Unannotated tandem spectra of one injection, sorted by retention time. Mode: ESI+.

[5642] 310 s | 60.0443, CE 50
strong (>30%): 43.0178 60.0443
weak (<5%): 42.0337

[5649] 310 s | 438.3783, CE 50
strong (>30%): 73.4406 77.0819 102.4562 140.2608 221.3445

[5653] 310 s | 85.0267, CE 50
strong (>30%): 85.0283
medium (5-30%): 45.8343 57.0336 58.4332

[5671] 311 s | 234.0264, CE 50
strong (>30%): 96.7213 114.4383 220.3807

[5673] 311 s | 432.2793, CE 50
strong (>30%): 51.5498 56.3193 73.0613 108.3882 164.0494 275.2610

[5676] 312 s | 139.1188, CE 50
strong (>30%): 92.1101
medium (5-30%): 47.0532
weak (<5%): 46.0642 139.1195

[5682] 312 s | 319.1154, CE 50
strong (>30%): 55.4147 58.6353 66.9953 84.5079

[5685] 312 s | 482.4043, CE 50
strong (>30%): 89.0595 93.0895 307.1844 352.0318

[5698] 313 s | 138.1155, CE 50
strong (>30%): 91.1069 92.1101
medium (5-30%): 47.0532 94.9742

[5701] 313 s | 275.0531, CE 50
strong (>30%): 73.0727 101.8751 122.9917 123.0064 177.9119 203.9904 275.0492

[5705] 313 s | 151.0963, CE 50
strong (>30%): 43.6773 45.0336 58.1453 110.3391

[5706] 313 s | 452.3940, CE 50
strong (>30%): 78.9180 89.0597 297.2944 428.2856

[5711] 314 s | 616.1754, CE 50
strong (>30%): 497.1418 498.1500 557.1628 616.1758
medium (5-30%): 482.1179 483.1267
weak (<5%): 468.1015 496.1366

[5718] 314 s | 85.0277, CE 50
strong (>30%): 85.0283
medium (5-30%): 64.2028

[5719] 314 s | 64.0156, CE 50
strong (>30%): 46.2085 48.8000 50.6972 54.7280

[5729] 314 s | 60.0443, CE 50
strong (>30%): 43.0178 60.0443

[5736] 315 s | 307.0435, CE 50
strong (>30%): 56.5548 62.0082 89.8069 116.5879

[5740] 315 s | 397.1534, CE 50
strong (>30%): 54.8315 55.8197 56.6825 61.5155 75.6385 93.1869 102.8028 104.0212 119.9654 144.6908

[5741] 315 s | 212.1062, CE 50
strong (>30%): 58.0651 76.0016 107.8899 110.1314 137.9953 168.0701

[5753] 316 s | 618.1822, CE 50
strong (>30%): 240.4072 501.1403 560.1630
medium (5-30%): 71.8356 74.6675 87.8524 130.2920 157.2215 205.6327

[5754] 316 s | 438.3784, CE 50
strong (>30%): 73.8451 89.0599 94.6257 228.4296

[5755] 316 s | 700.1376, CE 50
strong (>30%): 74.5587 80.5064 81.1571 96.6086 100.2707 110.7934 191.6841 245.7125 248.3538 415.9668

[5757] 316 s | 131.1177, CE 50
strong (>30%): 86.0964 131.1176
medium (5-30%): 44.0494 57.9748 67.0170

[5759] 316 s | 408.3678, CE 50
strong (>30%): 55.4905 60.4437 76.0867 76.9392 167.6188 224.4000 371.6779

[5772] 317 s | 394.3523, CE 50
strong (>30%): 58.9394 65.2013 73.3695 75.6997 76.6716 78.4524 134.0960 253.6827 394.3488

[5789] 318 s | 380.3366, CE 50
strong (>30%): 85.4585 139.3747 184.5350 314.9477

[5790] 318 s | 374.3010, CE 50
strong (>30%): 64.4164 67.6500 68.4448 80.9318 94.8391 182.5415 183.8956

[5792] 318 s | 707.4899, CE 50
strong (>30%): 125.5189 133.6287 153.4301 167.2436 233.0082 295.6726 470.9778

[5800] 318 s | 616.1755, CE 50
strong (>30%): 497.1415 498.1498 557.1627 616.1760
medium (5-30%): 482.1211 483.1250
weak (<5%): 467.0951 496.1340

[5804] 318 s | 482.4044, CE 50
strong (>30%): 89.0599 94.0466 133.0860 143.9923 331.7528 388.7881

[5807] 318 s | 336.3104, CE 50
strong (>30%): 52.9334 69.8918 78.0006 126.1503

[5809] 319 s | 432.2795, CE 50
strong (>30%): 51.6057 54.3667 57.4395 59.3247 89.0597 121.4138 143.9774 169.8297

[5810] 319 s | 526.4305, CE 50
strong (>30%): 89.0593 94.1023 121.8355 183.0025

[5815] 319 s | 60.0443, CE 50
strong (>30%): 43.0178 60.0444
weak (<5%): 42.0338

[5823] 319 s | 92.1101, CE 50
strong (>30%): 47.0533 74.0865 92.1102
medium (5-30%): 46.0642

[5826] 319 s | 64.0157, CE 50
strong (>30%): 42.6162 43.0347 43.7086 43.9371 44.7077 44.9828 46.2558 46.4040 47.7715 48.6141 49.3741 50.6120 51.1356 54.9958 55.5486 56.0063 56.3939 56.4169 57.0177 57.7727 58.2476

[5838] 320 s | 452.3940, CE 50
strong (>30%): 58.2296 71.5469 89.0600 104.6440 116.3365 125.7839 180.5705 327.7785

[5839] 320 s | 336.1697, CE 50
strong (>30%): 67.1706 86.1355 122.3754 126.7992

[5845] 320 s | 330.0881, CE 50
strong (>30%): 57.0214 60.8946 81.1842 121.1883 176.5688 258.7299

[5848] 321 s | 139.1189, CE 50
strong (>30%): 92.1101
medium (5-30%): 47.0532 74.0867 139.1225

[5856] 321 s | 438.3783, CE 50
strong (>30%): 89.0599 162.1394 203.0775 389.3945

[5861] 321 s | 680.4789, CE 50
strong (>30%): 83.7815 84.6247 109.3918 131.9742 141.5738 149.2424 151.5463 209.2470 601.7669

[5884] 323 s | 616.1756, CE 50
strong (>30%): 497.1415 498.1496 557.1626 616.1758
medium (5-30%): 468.1023 482.1165 483.1259
weak (<5%): 496.1341

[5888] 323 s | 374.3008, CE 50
strong (>30%): 86.5119 108.7643 131.1158 136.1998 140.1795 145.7815 148.5987 152.7112 170.6320 223.3195 268.7085

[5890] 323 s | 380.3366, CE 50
strong (>30%): 89.0597 92.1143 316.9762 318.1747

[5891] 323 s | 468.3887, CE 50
strong (>30%): 66.8816 91.1259 114.9575 221.7570 436.3963 460.8492

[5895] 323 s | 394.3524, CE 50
strong (>30%): 66.5090 70.5179 71.3679 146.4244 263.5127 357.0312

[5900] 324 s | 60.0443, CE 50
strong (>30%): 43.0178 60.0443
weak (<5%): 42.0337

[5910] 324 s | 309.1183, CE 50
strong (>30%): 59.0492 81.0448 122.0713
medium (5-30%): 99.9579 188.0551

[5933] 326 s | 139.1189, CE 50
strong (>30%): 92.1101
medium (5-30%): 47.0531 74.0865 139.1216

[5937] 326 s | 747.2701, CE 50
strong (>30%): 498.1501 557.1639 616.1760
medium (5-30%): 482.1231 483.1284 497.1404
weak (<5%): 440.6516 550.8605 707.0383 714.6334

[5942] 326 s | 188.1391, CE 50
strong (>30%): 74.5818 80.0431 88.5074 120.9867 123.6827 149.3109

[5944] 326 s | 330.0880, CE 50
strong (>30%): 54.9793 94.9213 129.9578 140.8655

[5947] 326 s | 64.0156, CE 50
strong (>30%): 40.0255 40.1394 41.6750 42.2289 46.8007 46.9067 47.7926 48.0106 48.8641 51.2701 51.4674 51.6270 52.3848 57.7510 57.8356 58.2272 59.5192 62.4986

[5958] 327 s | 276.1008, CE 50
strong (>30%): 200.0855
medium (5-30%): 64.7306 73.5642 131.6397

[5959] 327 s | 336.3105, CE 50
strong (>30%): 53.4738 58.7545 63.6618 86.5042 94.8414 98.9746 118.6114 182.5698

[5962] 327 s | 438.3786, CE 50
strong (>30%): 63.9971 89.0599 156.8381 207.0988

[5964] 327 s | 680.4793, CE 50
strong (>30%): 122.3542 460.8643

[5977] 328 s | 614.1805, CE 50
strong (>30%): 495.1479 496.1540 555.1698 614.1813
medium (5-30%): 224.2357

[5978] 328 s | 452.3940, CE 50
strong (>30%): 154.5643 192.3821 299.5424 325.7598 417.9969

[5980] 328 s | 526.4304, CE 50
strong (>30%): 89.0598 127.9010 233.8165 409.8322

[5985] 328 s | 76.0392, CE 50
strong (>30%): 76.0395
medium (5-30%): 59.5844

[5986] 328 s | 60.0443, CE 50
strong (>30%): 43.0178 60.0443

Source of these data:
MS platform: Thermo Orbitrap Exploris 240
Run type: pooled QC
Sample: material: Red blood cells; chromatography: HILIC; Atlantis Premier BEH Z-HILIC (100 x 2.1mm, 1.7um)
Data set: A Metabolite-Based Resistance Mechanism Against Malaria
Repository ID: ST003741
